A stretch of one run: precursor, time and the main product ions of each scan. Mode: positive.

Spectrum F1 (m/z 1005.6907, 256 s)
LARGE [over 20%]:
184.0735, 524.3685, 525.3691
MEDIUM [5 to 20%]:
62.9218, 104.1046, 105.1108, 146.9864, 184.1078, 341.2888, 426.3579, 482.3236, 522.3437, 526.2839, 546.3480
SMALL [up to 5%]:
86.0926, 93.0707, 125.0967, 310.3110, 504.3224, 506.3613, 523.7741, 524.1844

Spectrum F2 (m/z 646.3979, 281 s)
LARGE [over 20%]:
469.3639, 470.3664
MEDIUM [5 to 20%]:
184.0715, 199.0208, 471.3775, 646.3941
SMALL [up to 5%]:
205.0845, 467.3514, 627.3792

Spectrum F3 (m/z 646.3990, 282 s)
LARGE [over 20%]:
469.3646, 470.3659
MEDIUM [5 to 20%]:
199.0239, 471.3706
SMALL [up to 5%]:
184.0730, 449.0700, 646.4031

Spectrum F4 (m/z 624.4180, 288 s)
LARGE [over 20%]:
165.0901, 622.0286
MEDIUM [5 to 20%]:
393.9707, 455.9866, 477.9895, 540.0065, 558.0170
SMALL [up to 5%]:
413.9757, 475.9917

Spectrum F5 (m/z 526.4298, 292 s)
LARGE [over 20%]:
104.1065, 184.0727
MEDIUM [5 to 20%]:
86.0945, 125.0000, 133.0866, 177.1134, 185.0754, 283.1678, 327.2000, 341.3083, 524.3691
SMALL [up to 5%]:
89.0608, 100.0357, 105.1117, 118.8837, 124.9809, 134.0907, 141.0221, 142.9274, 193.1573, 195.1201, 247.0748

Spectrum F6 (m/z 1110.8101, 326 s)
LARGE [over 20%]:
146.9812, 599.4991, 723.4957, 724.4918, 780.5474, 781.5513, 782.5661, 783.5626
MEDIUM [5 to 20%]:
164.9911, 168.0874, 184.0732, 198.1376, 325.1738, 441.2331, 577.5223, 597.4894, 600.5066, 721.4899, 723.4355, 780.3754, 781.6322, 784.5630

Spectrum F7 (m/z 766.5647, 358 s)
LARGE [over 20%]:
146.9815, 184.0728
MEDIUM [5 to 20%]:
185.0760, 186.0766, 585.4787

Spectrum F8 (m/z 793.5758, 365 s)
LARGE [over 20%]:
146.9804, 184.0730
MEDIUM [5 to 20%]:
86.0949, 95.0852, 164.9933, 185.0769, 186.0756
SMALL [up to 5%]:
96.0801, 239.2404, 737.4949, 782.5630

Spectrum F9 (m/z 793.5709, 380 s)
LARGE [over 20%]:
184.0730
MEDIUM [5 to 20%]:
98.9861, 146.9804, 185.0766
SMALL [up to 5%]:
125.0011, 613.5280, 735.4955

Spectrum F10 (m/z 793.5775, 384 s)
LARGE [over 20%]:
184.0733
MEDIUM [5 to 20%]:
146.9812, 185.0775, 186.0790, 737.5143
SMALL [up to 5%]:
124.9981

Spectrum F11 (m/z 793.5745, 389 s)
LARGE [over 20%]:
184.0731
MEDIUM [5 to 20%]:
125.0000, 146.9819, 185.0758, 186.0751
SMALL [up to 5%]:
609.4733

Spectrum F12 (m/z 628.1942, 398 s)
LARGE [over 20%]:
167.0548, 223.0621, 224.0654, 225.0422, 267.0029, 285.0090, 287.0019, 299.0608, 300.0662, 301.0620, 303.0182, 355.0689, 356.0722, 357.0671, 359.0249
MEDIUM [5 to 20%]:
281.0508, 286.0123, 341.0135, 361.0228, 371.1048, 373.0830, 429.0912

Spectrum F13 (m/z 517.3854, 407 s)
LARGE [over 20%]:
517.3866
MEDIUM [5 to 20%]:
86.0963, 167.0666, 243.2118, 459.2451, 462.3927, 513.6019

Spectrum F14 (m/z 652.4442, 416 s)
LARGE [over 20%]:
218.1526, 219.1583, 264.2692, 435.3004, 436.3065
MEDIUM [5 to 20%]:
117.0885, 123.0229, 177.0543, 178.0999, 178.1291, 184.0773, 209.1168, 218.2509, 264.8434, 265.2647, 282.8535, 283.2857, 309.2015, 315.2643, 435.3864, 436.7576, 437.3031

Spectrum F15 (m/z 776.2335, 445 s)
LARGE [over 20%]:
184.0718, 223.0642, 225.0425, 266.9996, 285.0087, 299.0630, 300.0615, 303.0182, 341.0177, 355.0718, 356.0694, 357.0688, 359.0276, 360.0284, 371.1014, 429.0857, 430.0891
MEDIUM [5 to 20%]:
167.0536, 281.0484, 297.0802, 373.0819, 375.0799

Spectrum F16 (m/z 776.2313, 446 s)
LARGE [over 20%]:
167.0554, 184.0737, 223.0640, 225.0406, 285.0112, 299.0616, 303.0180, 355.0687, 356.0692, 357.0650, 359.0253, 371.0982, 429.0893
MEDIUM [5 to 20%]:
165.0894, 286.0059, 300.0585, 304.0221, 340.9893, 373.0796, 430.0816, 445.1130, 575.5157

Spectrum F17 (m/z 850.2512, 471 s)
LARGE [over 20%]:
223.0641, 281.0525, 299.0596, 300.0655, 355.0699, 356.0701, 357.0625, 359.0265, 371.1040, 372.1028, 373.0758, 429.0900, 431.0833
MEDIUM [5 to 20%]:
167.0543, 225.0423, 285.0101, 297.0821, 301.0555, 303.0194, 341.0203, 374.0855, 430.0422

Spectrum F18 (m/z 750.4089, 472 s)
LARGE [over 20%]:
709.3810, 710.3843, 711.3789
MEDIUM [5 to 20%]:
90.0357, 101.0883, 157.1244, 175.1334, 183.9488, 184.0439, 184.0692, 319.3048, 517.8265, 520.3173, 521.1944, 547.4811, 628.8724, 681.4070, 710.3137, 710.5995, 711.2927, 712.3826, 725.8358

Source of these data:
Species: Mus musculus
Instrument: impact
Sample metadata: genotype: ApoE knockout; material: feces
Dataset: ApoE-Knockout Mice Hypoxia Antibiotics
Tags: Fecal, Mouse, Hypoxia
Accession: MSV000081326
